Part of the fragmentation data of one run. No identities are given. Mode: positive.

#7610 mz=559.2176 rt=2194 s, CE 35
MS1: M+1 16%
mz: 471.7819,462.2836,462.9157,546.9774,466.0156,509.4913,456.3389,537.3912,472.6707
rel. int.: 999,452,227,225,110,94,58,49,44

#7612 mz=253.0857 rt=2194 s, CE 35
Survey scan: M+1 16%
mz: 151.0378,238.1344,185.2265,238.9905,225.1612,128.8601,197.2237
rel. int.: 999,124,112,58,57,55,41

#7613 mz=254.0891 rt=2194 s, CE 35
mz: 152.0966,151.0775,239.0913,226.2398,185.0517,197.2168,130.1115,170.2216,168.0396,153.1922,194.9520
rel. int.: 999,975,240,216,102,100,72,72,70,70,64

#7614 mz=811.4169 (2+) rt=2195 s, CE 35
mz: 736.3616,737.0441,680.1077,1164.5640,722.6407,787.9650,666.0760,788.7698,681.0009,1165.5381,793.5472,1221.6340,1065.4807,801.7250,1222.6204,1166.6344,727.6730,994.4724
rel. int.: 999,908,814,270,253,229,185,158,151,141,114,109,106,90,74,72,69,69

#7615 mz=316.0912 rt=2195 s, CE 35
mz: 298.0935,260.7319,280.2513,288.0458,273.1981,307.0910,287.3095,242.2106,250.2550,300.8906,292.7789,254.1650,160.9988,237.1600,281.9248,195.1477,226.2408,174.0435
rel. int.: 999,374,280,226,222,201,143,142,141,122,113,110,101,75,74,57,49,44

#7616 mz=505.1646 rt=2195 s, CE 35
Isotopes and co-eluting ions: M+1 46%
mz: 253.0307,431.0803,488.9495,473.1194,487.1426,486.3382,413.1142,424.9886
rel. int.: 999,400,301,217,102,64,48,46

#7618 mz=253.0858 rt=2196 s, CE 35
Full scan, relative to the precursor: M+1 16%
mz: 151.0140,129.1479,238.1254,152.0655,238.9726
rel. int.: 999,172,136,84,54

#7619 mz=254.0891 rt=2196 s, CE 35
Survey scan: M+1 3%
mz: 152.0162,151.0030,226.2771,239.1017,183.2041,198.1969
rel. int.: 999,952,319,248,92,87

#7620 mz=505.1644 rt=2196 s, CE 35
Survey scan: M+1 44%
mz: 253.0575,431.0907,488.9459,487.2576,406.4296,473.1653,413.1155,486.2923
rel. int.: 999,153,114,97,61,55,46,45

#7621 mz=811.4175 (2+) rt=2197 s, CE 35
mz: 736.5950,680.0666,788.0827,1164.4768,737.5627,722.6060,1165.5779,666.1024,681.0029,1065.4722,789.0626,1221.5891,793.1399,723.4844,801.7243
rel. int.: 999,511,181,155,154,116,108,101,93,88,63,55,52,50,46

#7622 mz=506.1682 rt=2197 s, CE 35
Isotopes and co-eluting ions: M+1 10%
mz: 253.1403,253.9524,488.3463,473.9214,432.2049,490.9439,443.1456,414.0237,309.1338,319.1568,489.8139,487.4018,402.0981,384.7601,324.8481,366.0550,497.0356,372.9192
rel. int.: 999,855,696,674,667,387,316,297,264,257,220,210,207,170,156,148,130,128

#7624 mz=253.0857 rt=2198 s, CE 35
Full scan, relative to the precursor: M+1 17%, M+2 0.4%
mz: 151.0618,238.1680,129.0998,225.2063,197.1027,239.1750,152.1637
rel. int.: 999,144,90,58,56,47,46

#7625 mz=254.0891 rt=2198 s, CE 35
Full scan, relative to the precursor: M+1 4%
mz: 151.1242,152.0580,239.1171,226.1828,129.0079,186.1072,129.9714,240.1576,195.0522,108.0938
rel. int.: 999,780,310,217,125,122,107,99,70,41

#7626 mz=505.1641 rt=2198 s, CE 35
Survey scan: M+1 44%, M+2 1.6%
mz: 430.9619,489.1795,253.1570,473.1798,413.0128,487.1625,476.6892,424.9807,423.0239,383.0031,460.8747,401.1097,459.3365,490.1070,321.3527,384.7943,396.1452,364.3732
rel. int.: 999,885,600,453,394,359,279,242,192,162,134,124,124,108,104,99,91,90

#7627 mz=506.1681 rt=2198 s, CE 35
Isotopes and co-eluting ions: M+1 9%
mz: 254.1358,253.0745,432.1041,490.1696
rel. int.: 999,948,73,48

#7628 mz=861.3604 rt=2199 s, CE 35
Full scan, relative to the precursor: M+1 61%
mz: 843.1639,814.3677,778.2130,824.3635,735.1190,815.2880,829.2684,609.1209,839.6412,734.3554,578.1395,485.0634,485.6981,776.6314,793.5849,727.0781,823.0606,844.0439
rel. int.: 999,513,489,372,319,260,256,251,243,228,195,178,168,167,167,156,142,128

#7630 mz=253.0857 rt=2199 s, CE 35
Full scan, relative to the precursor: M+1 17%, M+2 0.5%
mz: 151.0461,129.0670,238.1702,225.2806,179.1622,239.0429
rel. int.: 999,174,162,123,55,45

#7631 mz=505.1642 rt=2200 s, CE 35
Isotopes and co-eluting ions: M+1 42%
mz: 253.1352
rel. int.: 999

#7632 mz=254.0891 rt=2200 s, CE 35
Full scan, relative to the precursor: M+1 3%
mz: 151.0114,152.0348,239.0504,238.1113,226.1838,128.9950,152.9352,103.0809,170.0388,198.2339,240.0740
rel. int.: 999,936,218,154,113,88,82,79,73,57,47

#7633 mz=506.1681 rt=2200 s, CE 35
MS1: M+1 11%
mz: 253.0956,254.1092,489.9243,431.9917,487.3301
rel. int.: 999,694,63,60,47

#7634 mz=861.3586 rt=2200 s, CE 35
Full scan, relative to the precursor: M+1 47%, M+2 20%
mz: 734.6130,609.2089,843.4393,799.7833,829.7025,842.4457,735.7311,699.3000,438.4698,514.9901,606.1363,448.3750,707.2599,545.0742,608.3638,619.0138,586.5713,782.4235
rel. int.: 999,456,439,357,354,307,235,140,128,128,125,118,117,109,104,89,88,84

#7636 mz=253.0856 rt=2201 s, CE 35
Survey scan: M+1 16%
mz: 151.0852,238.0960,239.2111,197.1839,152.0995,128.9715
rel. int.: 999,175,117,53,48,45

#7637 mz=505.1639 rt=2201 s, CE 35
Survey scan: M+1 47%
mz: 253.1854,431.1433,473.0305,487.2142,489.0809,407.1609,423.0331,449.1333,398.2354,340.9697,369.0104,384.9263,462.5267,485.8155,424.9610,499.1554,459.3301,379.4634
rel. int.: 999,166,112,101,96,94,88,77,77,71,65,57,47,47,44,44,41,40

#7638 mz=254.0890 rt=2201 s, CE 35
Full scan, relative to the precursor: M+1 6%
mz: 151.0149,152.0916,239.0281,196.7646,129.9616,226.1683,168.1318,129.1014,198.1264
rel. int.: 999,826,258,107,98,84,76,70,42

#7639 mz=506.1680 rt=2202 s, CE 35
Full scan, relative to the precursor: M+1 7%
mz: 253.1152,254.1060,488.3856
rel. int.: 999,693,55

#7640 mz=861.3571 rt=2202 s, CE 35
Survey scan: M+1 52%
mz: 843.4225,608.7648,662.5609,609.5955,464.1406,842.5707,734.3795,811.4944,760.7070,307.3611,813.9446,736.0735,486.0735,607.3005,748.4604,443.2764,771.1887,824.3828
rel. int.: 999,810,375,368,353,331,315,306,302,281,277,258,257,240,228,217,210,206

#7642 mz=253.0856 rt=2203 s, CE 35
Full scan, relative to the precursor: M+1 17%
mz: 151.0424,238.1629,225.1359,129.1283,239.0621,197.2479
rel. int.: 999,228,143,122,67,66

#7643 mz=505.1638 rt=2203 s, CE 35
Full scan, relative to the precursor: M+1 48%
mz: 253.3119,430.8874,489.1917,487.3698,488.5061,473.0061,463.0596,461.6581,374.8762,449.1975,384.9315,459.2184,425.1620,471.0290,379.7521,447.2865,269.0258,414.8909
rel. int.: 999,885,615,512,496,449,372,334,328,290,220,214,207,205,200,191,185,177

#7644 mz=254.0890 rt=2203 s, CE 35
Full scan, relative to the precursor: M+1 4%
mz: 151.0024,152.0802,239.2661,226.1848,179.0942,186.1284,225.0113,182.0754
rel. int.: 999,878,188,183,126,73,59,42

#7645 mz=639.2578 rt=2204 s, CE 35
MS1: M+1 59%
mz: 253.1170
rel. int.: 999

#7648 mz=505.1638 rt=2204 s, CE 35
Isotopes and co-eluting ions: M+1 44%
mz: 253.1094,431.1082,423.1979,488.3900,473.3646,489.0695,459.0157,375.2127,486.4966,442.2372,413.1285,302.9946,487.1878,342.9825,349.2277,364.2532,441.0153,306.8944
rel. int.: 999,487,230,168,122,119,110,97,78,73,59,59,58,58,56,50,50,47

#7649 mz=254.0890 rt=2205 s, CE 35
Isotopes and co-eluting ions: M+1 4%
mz: 151.0762,152.0381,239.0684,226.1331,167.1900,153.0642,198.1506,236.2412,211.1841
rel. int.: 999,786,157,144,101,90,66,45,41

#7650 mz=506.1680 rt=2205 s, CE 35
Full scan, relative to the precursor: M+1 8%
mz: 254.2118,253.1422,487.7776,474.1309,432.0973,478.5134
rel. int.: 999,890,109,86,52,46

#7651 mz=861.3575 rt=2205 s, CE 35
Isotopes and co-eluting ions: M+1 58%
mz: 734.7442,851.9853,608.5396,842.8273,837.0314,825.2813,829.9764,484.0549,824.4915,814.8638,572.4850,624.0796,416.2634,609.4464,449.8265,647.1365,787.2189,780.1235
rel. int.: 999,783,756,691,592,578,426,346,340,283,260,216,206,200,199,189,176,172

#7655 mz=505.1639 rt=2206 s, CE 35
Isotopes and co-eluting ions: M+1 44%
mz: 253.0935,489.0104,430.9689,487.1508,490.9587,442.2365
rel. int.: 999,159,97,90,69,46

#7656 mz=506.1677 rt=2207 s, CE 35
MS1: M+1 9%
mz: 253.1361,254.2098,490.0752,488.5233,413.9353,443.2558,474.1200,379.4678,431.8786,490.9266,299.3549,484.2240,389.2903,460.5347,366.3464,303.0002,457.3329,386.0073
rel. int.: 999,815,673,438,287,246,245,231,217,167,161,159,136,135,130,129,121,93

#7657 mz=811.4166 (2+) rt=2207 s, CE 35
mz: 736.5909,680.0894,737.5002,788.1375,1164.5164,722.6296,666.0427,1165.5016,1065.4900,680.9876,793.1958,789.1027,1221.5549,801.7756,794.1116,723.5018,1222.5370
rel. int.: 999,453,165,153,136,128,126,106,84,84,70,67,54,49,46,44,43

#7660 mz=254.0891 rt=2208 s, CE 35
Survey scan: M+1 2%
mz: 151.0009,152.0462,239.1389,129.1438,168.1380,198.2012,225.1064,238.1723,130.1654,235.9398,197.1272
rel. int.: 999,709,264,78,75,70,54,53,51,46,42

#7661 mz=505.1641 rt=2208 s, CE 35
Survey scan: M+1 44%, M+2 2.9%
mz: 253.1199,487.1503,488.9410,473.1090,431.0570,303.1268,489.7259,490.9608,458.9388,442.0587,423.0983,282.0392,406.9107,341.0511
rel. int.: 999,416,287,258,159,144,112,106,105,94,68,64,63,46

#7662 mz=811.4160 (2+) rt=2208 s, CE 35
mz: 736.5966,680.0522,737.4759,1164.5627,666.1191,788.6181,787.8581,681.0248,723.0760,1165.5798,793.2028,1065.4578,1221.5403,722.3837,801.6662,793.9905,1222.6040,1166.5779
rel. int.: 999,559,197,178,138,137,119,95,92,80,76,66,61,60,58,49,46,43

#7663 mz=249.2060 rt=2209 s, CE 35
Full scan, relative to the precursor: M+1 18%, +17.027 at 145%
mz: 173.0782,114.9691,117.0681,101.1226,175.0188,205.1481
rel. int.: 999,304,100,52,46,44

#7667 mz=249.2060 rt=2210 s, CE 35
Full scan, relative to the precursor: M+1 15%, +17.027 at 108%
mz: 173.0446,117.0918,101.1132,231.1112,175.0484
rel. int.: 999,137,51,50,45

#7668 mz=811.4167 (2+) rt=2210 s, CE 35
mz: 736.9877,736.3046,680.0943,1164.5391,722.6640,788.5516,681.0646,1165.5455,666.5573,787.8382,665.8546,1065.4624,1221.5786,801.7725,994.4805,793.0726,1066.4895,737.9061
rel. int.: 999,985,634,360,224,204,168,162,152,128,125,124,96,93,83,80,78,70

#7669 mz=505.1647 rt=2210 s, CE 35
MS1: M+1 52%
mz: 473.0176,488.9228,486.8158,253.1613,406.6842,489.9895,431.0539,496.2184,303.2702,487.8210,490.8901,413.1914,371.1268,283.2997,398.8643,372.3881,434.4657,281.2393
rel. int.: 999,963,659,485,365,363,330,294,245,244,228,218,199,198,194,186,147,135

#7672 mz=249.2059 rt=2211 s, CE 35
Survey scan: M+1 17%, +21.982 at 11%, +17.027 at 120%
mz: 173.0910,115.0004,117.0155,174.9807,101.0945,230.8990
rel. int.: 999,326,110,61,52,43

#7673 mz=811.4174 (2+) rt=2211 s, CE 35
mz: 736.2876,737.0457,680.1047,788.1343,1164.5178,722.6202,1165.5698,666.1424,681.0034,1221.5208,801.8365,1065.5159,793.1365,794.0753,994.4545,1222.5464,789.0792,1066.5505
rel. int.: 999,949,775,316,311,209,193,180,153,117,111,108,94,89,72,67,65,58

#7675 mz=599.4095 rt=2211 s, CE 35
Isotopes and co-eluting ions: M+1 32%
mz: 221.2094,581.4861,507.2797,391.2636,427.2648,299.2845,203.2089,247.1447,419.3452,563.3757,373.3038,209.1727,327.1216,281.1598,441.3179,207.2052,543.2054,580.8705
rel. int.: 999,351,335,314,231,186,151,151,122,83,69,62,56,53,53,51,50,49

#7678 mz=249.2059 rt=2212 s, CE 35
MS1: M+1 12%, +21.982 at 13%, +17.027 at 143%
mz: 173.0235,117.0560,231.0144,101.0746,174.9727
rel. int.: 999,116,59,53,52

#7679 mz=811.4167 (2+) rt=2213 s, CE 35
mz: 736.5961,680.0773,788.1061,1164.5396,737.5490,722.6523,1165.5837,666.5081,1221.6301,793.2310,1065.4286,665.7740,680.9160,794.0988,789.0560,802.1365,1222.6259,727.7852
rel. int.: 999,466,194,161,144,137,105,91,74,73,71,64,63,59,57,48,48,45

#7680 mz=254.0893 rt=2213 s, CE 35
mz: 151.1069,152.1560,239.2068,226.1748,197.8196,168.0222,129.0836,236.1104,240.1191,186.1555,130.1392,108.1396,212.0858,237.2146,104.9842,179.2082,167.1639
rel. int.: 999,904,280,210,137,86,83,78,72,69,61,53,47,46,45,43,40

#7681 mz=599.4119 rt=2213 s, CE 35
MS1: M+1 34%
mz: 221.0956,391.2980,581.4672,507.3420,427.3434,299.2234,203.1504,419.3301,247.1847,563.4149,365.2365,209.2341,211.1727,525.4164,287.2648,373.2753,441.3347,453.4435
rel. int.: 999,400,374,308,267,148,135,110,98,88,87,67,61,59,56,56,54,53

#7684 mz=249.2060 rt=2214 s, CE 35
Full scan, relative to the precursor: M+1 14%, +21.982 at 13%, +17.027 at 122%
mz: 173.0284,114.9947,117.0798,100.9733,230.9488,175.0627
rel. int.: 999,359,130,58,55,46

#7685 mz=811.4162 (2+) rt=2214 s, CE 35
mz: 736.5819,680.0942,1164.5264,737.5355,722.6639,666.0833,787.8464,1165.5250,788.6080,680.9644,1221.6006,793.2020,1065.4817,802.0610,1222.6033,727.7849
rel. int.: 999,473,161,157,138,128,107,104,94,86,79,75,67,47,45,42

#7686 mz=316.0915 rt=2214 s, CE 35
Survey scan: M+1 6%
mz: 261.0309,280.3132,272.8480,287.8924,256.8499,273.8078,279.2964,253.2496,250.2380,201.2410,135.1768,161.1411,184.2307,215.9420,238.2096,147.1786,304.9222,180.0992
rel. int.: 999,692,448,354,225,153,145,125,107,100,99,79,66,51,49,47,44,43

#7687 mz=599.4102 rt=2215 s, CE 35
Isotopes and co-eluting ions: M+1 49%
mz: 221.2392,507.2939,391.2724,581.3340,427.3284,203.1461,299.2903,247.1447,419.4083,563.3759,525.2290,373.3347,365.3215,287.2451,441.2184,387.4200,211.2427,195.1212
rel. int.: 999,325,325,304,261,153,149,108,105,85,68,57,56,55,55,51,51,48

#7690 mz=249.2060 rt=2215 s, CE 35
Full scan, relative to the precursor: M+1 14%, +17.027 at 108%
mz: 173.0950,114.9612,117.0976,101.0870,230.9539
rel. int.: 999,368,113,55,49

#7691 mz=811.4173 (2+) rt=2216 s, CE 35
mz: 736.5772,679.8866,680.5522,788.1470,737.4922,1164.5316,666.0484,723.0370,1165.5457,1221.5929,1065.4529,994.4086,793.2151,722.3784,1066.5825,793.9156,789.0666,801.9578
rel. int.: 999,278,258,177,175,166,107,99,97,65,64,60,57,54,48,43,41,41

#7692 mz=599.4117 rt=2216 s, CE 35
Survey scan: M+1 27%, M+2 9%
mz: 221.1349,391.2639,507.4185,581.4100,427.3925,299.1494,203.1290,419.2702,247.1059,365.3477,441.3166,453.3825,211.1710,207.2163,209.2596,525.4677,287.2854,261.2745
rel. int.: 999,403,403,317,260,198,145,127,104,96,79,66,56,52,51,50,47,47

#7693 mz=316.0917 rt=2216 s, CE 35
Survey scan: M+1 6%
mz: 298.3444,260.9889,297.3408,280.1073,273.0815,250.2051,284.2506,274.9477,287.9660,283.3080,274.3066,268.9037,222.9898,265.7619,300.3338,132.1439,262.0288,271.0313
rel. int.: 999,592,410,228,172,170,144,125,108,104,101,98,87,80,77,58,55,46

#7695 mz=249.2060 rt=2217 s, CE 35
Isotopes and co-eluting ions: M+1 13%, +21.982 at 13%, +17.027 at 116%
mz: 173.0530,115.0405,117.0647,101.1061,230.9500
rel. int.: 999,341,100,71,62

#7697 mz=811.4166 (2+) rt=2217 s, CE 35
mz: 736.5770,680.0645,1164.5601,737.5169,666.0530,788.6257,787.8552,681.0117,722.3790,1165.5664,1065.5166,723.0634,1221.5647,793.2224,801.7484,1222.6182
rel. int.: 999,427,141,130,111,104,93,79,73,68,68,61,60,59,52,47

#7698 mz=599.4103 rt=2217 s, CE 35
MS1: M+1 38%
mz: 221.2308,391.3166,507.3662,581.4460,427.2917,419.1881,203.2159,299.2573,247.2449,365.3055,563.3589,441.3940,287.3164,181.1485,207.2534,373.2542,281.2915,453.3334
rel. int.: 999,353,344,343,258,154,147,142,114,103,102,64,60,59,58,58,54,54

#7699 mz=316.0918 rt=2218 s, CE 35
mz: 261.0236,280.2428,272.9193,297.2796,278.9854,274.2718,275.0057,262.2070,288.8722,295.0499,283.1496,294.2233,270.1875,255.2728,106.1332,286.1248,293.1419,250.2422
rel. int.: 999,688,386,363,349,276,253,231,193,181,171,168,168,143,137,131,116,115

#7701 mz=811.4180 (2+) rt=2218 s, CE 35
mz: 736.5733,680.0709,737.5423,1164.5791,722.6649,1165.5402,788.6002,666.0736,787.8632,680.9416,1065.4351,793.2167,1221.6187,801.6633,728.0964
rel. int.: 999,477,185,139,122,114,99,98,96,90,71,66,61,55,43

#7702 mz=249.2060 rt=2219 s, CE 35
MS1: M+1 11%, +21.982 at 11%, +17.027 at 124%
mz: 172.9993,114.9984,117.1130,174.9855,101.0112,230.8520,205.0050
rel. int.: 999,356,99,57,51,45,44

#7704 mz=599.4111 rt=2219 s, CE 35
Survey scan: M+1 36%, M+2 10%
mz: 221.1861,581.4092,391.2172,507.3174,427.4009,299.1794,419.2747,203.1532,247.1270,441.2554,563.4218,373.2658,211.1613,453.3306,365.2734,181.1413,235.2084,183.1074
rel. int.: 999,369,341,315,235,154,138,115,99,91,79,74,65,63,60,59,58,56

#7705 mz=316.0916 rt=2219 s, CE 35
mz: 298.3509,261.0287,280.3315,297.3690,250.1830,273.2299,288.2402,212.2684,190.0371,274.8123,274.1212,270.0869,265.0544,305.3379,251.1342,271.8763,198.1558,253.1874
rel. int.: 999,639,255,210,199,177,165,145,133,128,115,100,91,73,70,65,64,59

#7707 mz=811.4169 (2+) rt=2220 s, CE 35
mz: 736.3416,737.0587,680.0878,1164.5472,666.0696,722.6084,681.0091,787.8526,788.6367,1165.5314,793.1356,1065.5167,801.7487,1221.5402,1066.5317,1222.5658,994.3779,727.7312
rel. int.: 999,895,720,303,210,197,190,183,159,138,130,110,106,98,71,71,70,65

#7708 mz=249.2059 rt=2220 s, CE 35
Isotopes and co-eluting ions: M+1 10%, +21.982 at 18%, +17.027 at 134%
mz: 173.0047,115.0268,175.0356,204.9947,101.0388,231.1254
rel. int.: 999,362,61,53,52,50

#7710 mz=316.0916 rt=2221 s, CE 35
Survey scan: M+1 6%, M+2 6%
mz: 298.2837,261.0876,287.9673,295.3408,286.0480,256.0222,250.3095,300.1494,271.8855,273.0529,274.7963,260.1750,253.2622,270.2208,308.3366,269.3020,255.3171,161.1941
rel. int.: 999,548,442,299,233,224,216,212,189,181,176,151,150,149,136,121,100,85

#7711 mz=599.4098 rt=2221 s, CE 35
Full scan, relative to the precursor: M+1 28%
mz: 221.1347,507.3776,581.4629,391.3773,427.3009,419.2697,203.1168,299.2283,247.1936,563.2734,373.2387,365.2355,453.3420,281.1298,209.1605,441.2925,207.2589,181.0863
rel. int.: 999,396,350,337,197,173,163,115,87,87,73,72,71,64,55,53,50,46

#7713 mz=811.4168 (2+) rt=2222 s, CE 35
mz: 736.6080,680.0563,737.5499,722.5957,1164.5400,788.4666,1165.4978,787.8401,681.0168,793.2282,665.7482,728.0689,1065.5378,666.5973,1221.6263,801.6533,994.4590,1222.5636
rel. int.: 999,432,153,132,124,117,106,101,91,90,82,66,58,55,52,46,45,43

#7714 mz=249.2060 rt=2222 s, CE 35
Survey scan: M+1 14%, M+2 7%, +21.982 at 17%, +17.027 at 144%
mz: 173.0802,115.0382,117.1084,205.0369,101.0797,230.9549,175.0157
rel. int.: 999,348,102,77,71,64,61

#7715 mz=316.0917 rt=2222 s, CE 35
mz: 298.3184,260.9833,280.1409,273.0786,245.2654,297.3536,270.0906,234.8796,201.0479,271.1832,278.9054,306.7714,208.1850,287.2469,260.2824,198.9848,135.1476,229.2170
rel. int.: 999,636,408,278,227,211,202,181,161,147,141,137,136,130,112,98,95,92

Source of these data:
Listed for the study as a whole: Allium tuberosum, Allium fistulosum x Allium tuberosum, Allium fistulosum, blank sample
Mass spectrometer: LTQ-FT (Thermo Fisher Scientific)
This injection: organism: Allium fistulosum; tissue: leaf; cultivar: Nissatonegi
Study: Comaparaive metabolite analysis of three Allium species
